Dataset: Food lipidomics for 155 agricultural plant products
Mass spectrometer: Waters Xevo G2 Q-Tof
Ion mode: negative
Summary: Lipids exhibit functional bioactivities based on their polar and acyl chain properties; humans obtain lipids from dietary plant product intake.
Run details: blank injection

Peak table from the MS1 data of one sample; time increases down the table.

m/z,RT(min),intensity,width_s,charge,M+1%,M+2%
199.808,11.58,2.9e2,2,-,-,-
162.842,11.59,2.2e2,2,-,-,-
182.838,11.59,3.0e2,2,-,-,-
144.887,11.60,2.5e2,2,-,-,-
148.047,11.61,1.3e2,2,-,-,-
158.977,11.61,2.9e2,2,-,-,-
261.895,11.61,2.5e2,3,-,-,-
137.013,11.61,3.8e2,2,-,-,-
187.941,11.62,2.7e2,1,-,-,-
106.041,11.62,2.2e2,3,-,-,-
492.115,11.62,3.1e2,2,-,-,-
137.030,11.62,1.2e2,3,-,-,-
219.843,11.63,4.3e2,2,-,-,-
142.884,11.63,4.0e2,12,-,-,-
197.806,11.63,3.6e2,1,-,-,-
181.935,11.64,1.8e2,2,-,-,-
121.946,11.64,3.6e2,2,-,-,-
146.880,11.64,2.8e2,2,-,-,-
134.034,11.65,2.4e2,3,-,-,-
119.026,11.65,1.7e2,3,-,-,-
182.835,11.65,1.5e2,3,-,-,-
162.897,11.65,1.3e2,1,-,-,-
257.823,11.66,1.9e2,2,-,-,-
164.839,11.67,3.4e2,1,-,-,-
123.056,11.67,2.3e2,2,-,-,-
286.757,11.67,2.1e2,2,-,-,-
146.877,11.67,1.8e2,1,-,-,-
322.714,11.68,5.0e2,9,-,-,-
182.856,11.68,1.4e2,2,-,-,-
191.857,11.68,1.5e2,2,-,-,-
100.934,11.68,4.5e2,2,-,-,-
219.844,11.69,4.6e2,2,-,-,-
164.841,11.69,3.1e2,2,-,-,-
257.828,11.69,1.5e2,2,-,-,-
136.049,11.70,4.2e2,1,-,-,-
160.844,11.70,1.7e2,2,-,-,-
146.964,11.70,5.6e2,7,-,-,-
221.846,11.70,3.7e2,1,-,-,-
671.470,11.70,2.4e2,1,-,-,-
189.856,11.70,1.5e2,1,-,-,-
195.814,11.71,4.0e2,3,-,-,-
181.939,11.71,2.0e2,2,-,-,-
134.036,11.72,2.8e2,2,-,-,-
121.041,11.72,1.7e2,1,-,-,-
133.042,11.72,1.4e2,2,-,-,-
125.034,11.73,1.2e2,4,-,-,-
199.806,11.73,2.7e2,10,-,-,-
238.873,11.73,1.2e2,2,-,-,-
146.967,11.73,4.5e2,3,-,-,-
324.716,11.73,4.2e2,1,-,-,-
137.010,11.73,1.5e2,2,-,-,-
180.860,11.73,1.3e2,2,-,-,-
695.470,11.74,1.8e2,2,-,-,-
107.026,11.74,1.4e2,2,-,-,-
257.820,11.74,2.0e2,3,-,-,-
162.844,11.74,1.5e2,2,-,-,-
156.896,11.75,1.6e2,2,-,-,-
158.974,11.75,2.6e2,1,-,-,-
288.761,11.75,1.5e2,3,-,-,-
130.039,11.76,1.8e2,3,-,-,-
299.870,11.76,1.4e2,4,-,-,-
318.723,11.77,3.0e2,2,-,-,-
671.469,11.77,2.6e2,3,-,-,-
187.940,11.78,2.5e2,4,-,-,-
142.877,11.78,3.3e2,2,-,-,-
162.839,11.78,2.6e2,3,-,-,-
124.053,11.78,2.0e2,3,-,-,-
121.039,11.78,1.7e2,2,-,-,-
255.822,11.78,3.7e2,2,-,-,-
146.877,11.79,1.9e2,2,-,-,-
106.037,11.79,1.6e2,2,-,-,-
136.052,11.79,2.0e2,3,-,-,-
245.950,11.80,3.0e2,2,-,-,-
377.267,11.80,2.5e2,2,-,-,-
181.051,11.80,2.2e2,2,-,-,-
221.844,11.81,3.4e2,6,-,-,-
160.842,11.81,1.4e2,2,-,-,-
119.945,11.81,4.2e2,1,-,-,-
320.722,11.83,4.2e2,3,-,-,-
134.035,11.83,4.0e2,2,-,-,-
180.862,11.83,4.2e2,1,-,-,-
130.042,11.83,2.6e2,2,-,-,-
137.034,11.83,1.6e2,1,-,-,-
110.037,11.84,1.5e2,3,-,-,-
324.716,11.84,2.7e2,1,-,-,-
201.961,11.84,2.5e2,3,-,-,-
215.973,11.84,1.4e2,1,-,-,-
162.894,11.85,2.2e2,1,-,-,-
130.993,11.86,4.0e2,2,-,-,-
199.804,11.86,2.6e2,2,-,-,-
485.278,11.86,1.8e2,3,-,-,-
160.891,11.86,1.4e2,2,-,-,-
119.946,11.86,2.8e2,2,-,-,-
158.893,11.88,3.7e2,2,-,-,-
257.817,11.88,3.3e2,1,-,-,-
182.837,11.88,2.5e2,3,-,-,-
222.788,11.88,1.8e2,4,-,-,-
243.900,11.88,1.4e2,3,-,-,-
191.858,11.89,2.3e2,2,-,-,-
221.847,11.89,3.8e2,2,-,-,-
255.823,11.90,2.2e2,2,-,-,-
189.858,11.90,2.0e2,1,-,-,-
158.976,11.90,1.9e2,3,-,-,-
430.629,11.90,2.6e2,1,-,-,-
344.188,11.90,2.0e2,2,-,-,-
136.052,11.90,1.9e2,4,-,-,-
199.802,11.91,2.8e2,2,-,-,-
245.946,11.91,1.4e2,2,-,-,-
160.893,11.91,1.3e2,2,-,-,-
124.051,11.91,4.4e2,1,-,-,-
109.043,11.91,5.2e2,3,-,-,-
142.880,11.91,3.0e2,3,-,-,-
221.835,11.92,1.9e2,4,-,-,-
221.843,11.93,4.1e2,2,-,-,-
139.009,11.93,1.4e2,3,-,-,-
134.036,11.93,2.9e2,3,-,-,-
125.034,11.93,1.8e2,2,-,-,-
127.053,11.94,1.7e2,3,-,-,-
195.813,11.94,4.0e2,3,-,-,-
119.944,11.94,3.1e2,2,-,-,-
318.718,11.94,2.7e2,2,-,-,-
671.471,11.94,2.2e2,3,-,-,-
158.982,11.95,2.3e2,2,-,-,-
157.932,11.95,3.1e2,3,-,-,-
138.024,11.96,1.4e2,3,-,-,-
182.836,11.96,1.6e2,2,-,-,-
121.038,11.96,3.2e2,3,-,-,-
162.893,11.96,1.6e2,2,-,-,-
135.054,11.96,1.6e2,4,-,-,-
324.714,11.97,4.5e2,2,-,-,-
288.756,11.97,2.2e2,2,-,-,-
195.810,11.97,3.9e2,2,-,-,-
231.931,11.98,2.0e2,2,-,-,-
257.819,11.98,1.7e2,3,-,-,-
145.051,11.98,1.6e2,2,-,-,-
485.278,11.99,1.8e2,3,-,-,-
261.889,11.99,1.7e2,2,-,-,-
137.037,12.00,1.9e2,2,-,-,-
121.041,12.01,2.9e2,1,-,-,-
120.057,12.02,1.4e2,3,-,-,-
162.896,12.02,1.4e2,3,-,-,-
150.068,12.02,2.7e2,2,-,-,-
288.753,12.02,2.6e2,2,-,-,-
162.842,12.02,2.1e2,3,-,-,-
107.024,12.03,2.4e2,4,-,-,-
124.053,12.03,1.5e2,4,-,-,-
222.790,12.03,1.3e2,2,-,-,-
199.804,12.03,4.3e2,2,-,-,-
138.020,12.03,3.6e2,2,-,-,-
160.892,12.03,1.6e2,3,-,-,-
187.942,12.03,3.5e2,2,-,-,-
492.114,12.03,2.3e2,4,-,-,-
261.894,12.03,1.9e2,3,-,-,-
324.716,12.04,3.0e2,4,-,-,-
123.054,12.04,2.2e2,3,-,-,-
146.881,12.04,3.0e2,4,-,-,-
119.950,12.04,2.9e2,2,-,-,-
148.051,12.05,2.4e2,2,-,-,-
219.849,12.05,5.3e2,2,-,-,-
182.837,12.05,3.2e2,6,-,-,-
142.882,12.05,4.5e2,3,-,-,-
142.877,12.06,2.0e2,2,-,-,-
144.878,12.07,4.8e2,2,-,-,-
120.054,12.07,3.2e2,1,-,-,-
219.844,12.07,4.4e2,2,-,-,-
261.889,12.07,3.1e2,3,-,-,-
494.109,12.07,2.1e2,1,-,-,-
174.862,12.07,1.5e2,1,-,-,-
142.887,12.08,3.5e2,2,-,-,-
119.033,12.08,2.2e2,2,-,-,-
139.005,12.08,2.0e2,4,-,-,-
158.975,12.08,3.4e2,1,-,-,-
245.946,12.08,2.1e2,3,-,-,-
201.803,12.08,1.3e2,2,-,-,-
243.902,12.09,2.3e2,2,-,-,-
107.027,12.09,2.2e2,1,-,-,-
344.188,12.10,1.8e2,2,-,-,-
160.841,12.10,1.8e2,1,-,-,-
221.842,12.11,3.6e2,2,-,-,-
139.004,12.11,2.8e2,1,-,-,-
100.937,12.11,4.4e2,1,-,-,-
110.036,12.11,2.8e2,1,-,-,-
137.007,12.12,1.2e2,5,-,-,-
255.819,12.12,2.6e2,3,-,-,-
322.723,12.13,4.1e2,2,-,-,-
485.280,12.13,2.2e2,4,-,-,-
162.842,12.13,2.0e2,2,-,-,-
219.845,12.14,5.5e2,2,-,-,-
318.719,12.14,2.3e2,1,-,-,-
430.626,12.14,2.2e2,2,-,-,-
100.931,12.14,1.5e2,2,-,-,-
146.876,12.15,1.7e2,3,-,-,-
106.042,12.15,4.3e2,1,-,-,-
119.947,12.15,2.3e2,3,-,-,-
121.042,12.15,4.5e2,2,-,-,-
134.036,12.15,2.1e2,4,-,-,-
182.859,12.15,1.6e2,3,-,-,-
171.947,12.16,1.4e2,2,-,-,-
157.052,12.16,1.8e2,2,-,-,-
318.716,12.17,2.8e2,3,-,-,-
195.812,12.17,5.2e2,4,-,-,-
146.880,12.17,1.5e2,3,-,-,-
130.040,12.17,1.3e2,2,-,-,-
160.842,12.18,1.5e2,2,-,-,-
110.046,12.18,1.4e2,3,-,-,-
162.897,12.18,2.0e2,2,-,-,-
322.716,12.19,5.7e2,6,-,-,-
320.716,12.19,5.6e2,6,-,-,-
324.715,12.19,5.2e2,3,-,-,-
221.838,12.19,3.9e2,2,-,-,-
257.816,12.19,1.9e2,2,-,-,-
112.993,12.19,1.3e2,2,-,-,-
492.101,12.20,1.5e2,2,-,-,-
319.232,12.21,2.4e2,3,-,-,-
106.044,12.21,1.6e2,3,-,-,-
162.837,12.22,2.5e2,2,-,-,-
120.054,12.22,1.3e2,2,-,-,-
158.975,12.23,2.7e2,4,-,-,-
146.879,12.24,1.7e2,2,-,-,-
187.940,12.25,2.4e2,3,-,-,-
182.838,12.25,4.2e2,3,-,-,-
124.050,12.25,3.7e2,1,-,-,-
139.004,12.25,3.6e2,2,-,-,-
137.020,12.25,1.4e2,3,-,-,-
321.909,12.27,3.2e2,2,-,-,-
124.044,12.27,2.3e2,2,-,-,-
160.846,12.27,1.6e2,1,-,-,-
324.721,12.28,3.8e2,5,-,-,-
191.860,12.28,2.3e2,1,-,-,-
127.051,12.28,2.0e2,1,-,-,-
106.041,12.28,4.1e2,2,-,-,-
136.050,12.28,2.2e2,4,-,-,-
156.897,12.29,1.2e2,2,-,-,-
164.836,12.29,1.8e2,2,-,-,-
492.110,12.30,2.6e2,2,-,-,-
195.811,12.30,3.9e2,7,-,-,-
144.884,12.30,2.9e2,2,-,-,-
167.875,12.31,1.3e2,2,-,-,-
430.621,12.31,2.3e2,1,-,-,-
187.944,12.31,2.0e2,3,-,-,-
324.711,12.31,4.3e2,7,-,-,-
199.806,12.32,3.8e2,5,-,-,-
180.863,12.32,1.6e2,2,-,-,-
162.843,12.32,1.4e2,2,-,-,-
197.811,12.33,4.0e2,2,-,-,-
161.895,12.33,1.5e2,4,-,-,-
164.895,12.33,1.9e2,3,-,-,-
319.227,12.33,1.8e2,2,-,-,-
187.941,12.34,3.2e2,2,-,-,-
110.034,12.34,1.3e2,3,-,-,-
160.841,12.34,5.5e2,2,-,-,-
121.031,12.35,2.2e2,2,-,-,-
231.926,12.35,1.2e2,2,-,-,-
201.959,12.35,2.7e2,3,-,-,-
219.848,12.36,4.6e2,3,-,-,-
297.861,12.37,1.7e2,1,-,-,-
168.987,12.37,1.3e2,3,-,-,-
257.820,12.37,2.4e2,2,-,-,-
127.048,12.37,2.4e2,1,-,-,-
255.824,12.37,2.1e2,4,-,-,-
320.718,12.39,4.6e2,2,-,-,-
146.877,12.39,1.6e2,3,-,-,-
164.837,12.40,1.7e2,3,-,-,-
158.974,12.41,2.8e2,5,-,-,-
319.225,12.41,1.9e2,2,-,-,-
136.054,12.42,1.8e2,3,-,-,-
300.213,12.42,1.7e2,2,-,-,-
121.039,12.42,4.5e2,3,-,-,-
142.879,12.42,3.1e2,3,-,-,-
119.945,12.42,2.1e2,2,-,-,-
162.895,12.43,2.5e2,1,-,-,-
257.821,12.43,2.3e2,2,-,-,-
122.034,12.44,1.6e2,2,-,-,-
150.065,12.44,3.6e2,2,-,-,-
255.821,12.45,3.9e2,1,-,-,-
199.802,12.45,3.4e2,2,-,-,-
181.934,12.45,1.2e2,4,-,-,-
245.947,12.45,1.2e2,3,-,-,-
219.845,12.45,3.2e2,2,-,-,-
318.718,12.45,2.2e2,7,-,-,-
189.862,12.45,1.9e2,4,-,-,-
320.713,12.45,4.3e2,2,-,-,-
139.008,12.45,1.9e2,2,-,-,-
494.096,12.45,1.9e2,2,-,-,-
100.935,12.46,2.1e2,4,-,-,-
144.881,12.46,5.0e2,4,-,-,-
671.472,12.47,3.6e2,2,-,-,-
221.843,12.47,3.2e2,2,-,-,-
182.839,12.48,3.2e2,1,-,-,-
106.039,12.48,3.3e2,2,-,-,-
134.035,12.48,1.4e2,2,-,-,-
187.943,12.49,2.5e2,3,-,-,-
144.884,12.50,4.2e2,2,-,-,-
492.119,12.50,1.7e2,3,-,-,-
139.008,12.50,1.7e2,1,-,-,-
124.049,12.50,1.5e2,3,-,-,-
357.890,12.50,2.9e2,3,-,-,-
320.718,12.51,5.6e2,4,-,-,-
119.945,12.51,2.4e2,4,-,-,-
286.753,12.51,2.9e2,1,-,-,-
257.831,12.51,2.1e2,3,-,-,-
257.819,12.52,1.6e2,2,-,-,-
107.024,12.52,3.7e2,5,-,-,-
231.939,12.53,3.0e2,3,-,-,-
195.810,12.53,5.0e2,4,-,-,-
119.949,12.53,2.2e2,1,-,-,-
138.020,12.53,3.2e2,2,-,-,-
158.978,12.54,2.7e2,2,-,-,-
137.031,12.54,1.3e2,2,-,-,-
430.635,12.55,1.2e2,2,-,-,-
146.880,12.56,1.6e2,3,-,-,-
299.206,12.57,5.2e2,4,-,-,-
162.841,12.57,2.5e2,4,-,-,-
134.033,12.57,1.9e2,3,-,-,-
324.712,12.57,3.6e2,5,-,-,-
139.006,12.57,2.5e2,1,-,-,-
318.710,12.57,1.7e2,2,-,-,-
136.051,12.57,1.4e2,2,-,-,-
189.859,12.58,1.3e2,2,-,-,-
187.940,12.58,1.5e2,2,-,-,-
127.048,12.58,1.3e2,2,-,-,-
261.892,12.59,2.0e2,3,-,-,-
288.756,12.59,1.9e2,2,-,-,-
144.883,12.60,5.0e2,4,-,-,-
120.060,12.60,2.2e2,2,-,-,-
148.052,12.60,1.9e2,2,-,-,-
136.047,12.60,1.3e2,2,-,-,-
158.975,12.60,2.1e2,2,-,-,-
157.930,12.60,1.6e2,2,-,-,-
195.814,12.62,2.6e2,2,-,-,-
255.826,12.62,1.7e2,2,-,-,-
122.036,12.62,1.4e2,4,-,-,-
158.979,12.62,1.2e2,2,-,-,-
100.932,12.63,4.6e2,1,-,-,-
669.442,12.64,1.4e2,2,-,-,-
130.040,12.64,1.4e2,3,-,-,-
123.057,12.65,3.7e2,2,-,-,-
107.027,12.65,2.3e2,2,-,-,-
430.627,12.66,2.6e2,2,-,-,-
109.041,12.67,5.5e2,4,-,-,-
197.808,12.67,4.1e2,2,-,-,-
318.716,12.67,3.4e2,3,-,-,-
160.842,12.67,1.9e2,2,-,-,-
181.940,12.67,1.7e2,3,-,-,-
191.022,12.68,1.5e2,2,-,-,-
144.879,12.68,5.5e2,2,-,-,-
164.838,12.69,1.4e2,5,-,-,-
255.828,12.69,1.4e2,2,-,-,-
148.052,12.69,3.2e2,2,-,-,-
121.044,12.69,2.4e2,3,-,-,-
430.626,12.71,1.2e2,3,-,-,-
182.840,12.71,3.2e2,6,-,-,-
324.716,12.71,2.8e2,2,-,-,-
199.805,12.71,3.2e2,6,-,-,-
106.038,12.71,2.3e2,5,-,-,-
130.991,12.71,1.5e2,4,-,-,-
195.811,12.72,3.2e2,3,-,-,-
164.838,12.72,1.4e2,5,-,-,-
199.808,12.73,4.2e2,2,-,-,-
189.863,12.73,3.7e2,3,-,-,-
169.875,12.73,1.8e2,2,-,-,-
144.881,12.74,4.8e2,5,-,-,-
245.947,12.74,3.0e2,1,-,-,-
162.893,12.74,2.4e2,2,-,-,-
107.023,12.74,2.6e2,2,-,-,-
318.721,12.75,4.0e2,2,-,-,-
187.860,12.75,2.7e2,3,-,-,-
142.885,12.75,2.6e2,3,-,-,-
164.833,12.75,1.9e2,2,-,-,-
157.927,12.75,1.9e2,2,-,-,-
216.906,12.75,1.7e2,2,-,-,-
160.051,12.75,3.7e2,2,-,-,-
162.838,12.75,1.9e2,2,-,-,-
119.027,12.76,1.9e2,2,-,-,-
106.042,12.77,1.9e2,3,-,-,-
671.467,12.77,5.3e2,2,-,-,-
123.055,12.77,1.8e2,2,-,-,-
324.711,12.78,3.8e2,3,-,-,-
695.483,12.79,3.4e2,1,-,-,-
130.040,12.79,2.5e2,4,-,-,-
430.626,12.80,1.8e2,2,-,-,-
697.492,12.80,1.9e2,4,-,-,-
255.820,12.81,4.0e2,2,-,-,-
107.024,12.81,2.3e2,2,-,-,-
324.706,12.82,5.2e2,2,-,-,-
286.764,12.82,2.1e2,2,-,-,-
137.012,12.82,2.1e2,2,-,-,-
299.199,12.82,2.0e2,3,-,-,-
257.824,12.82,4.0e2,4,-,-,-
299.872,12.82,2.2e2,4,-,-,-
695.459,12.83,3.3e2,1,-,-,-
195.812,12.83,3.2e2,4,-,-,-
288.752,12.83,1.3e2,3,-,-,-
187.944,12.84,2.2e2,3,-,-,-
144.881,12.85,3.5e2,4,-,-,-
320.717,12.85,5.6e2,6,-,-,-
182.836,12.86,2.3e2,4,-,-,-
121.042,12.86,2.1e2,3,-,-,-
197.808,12.86,3.5e2,4,-,-,-
148.052,12.86,2.5e2,4,-,-,-
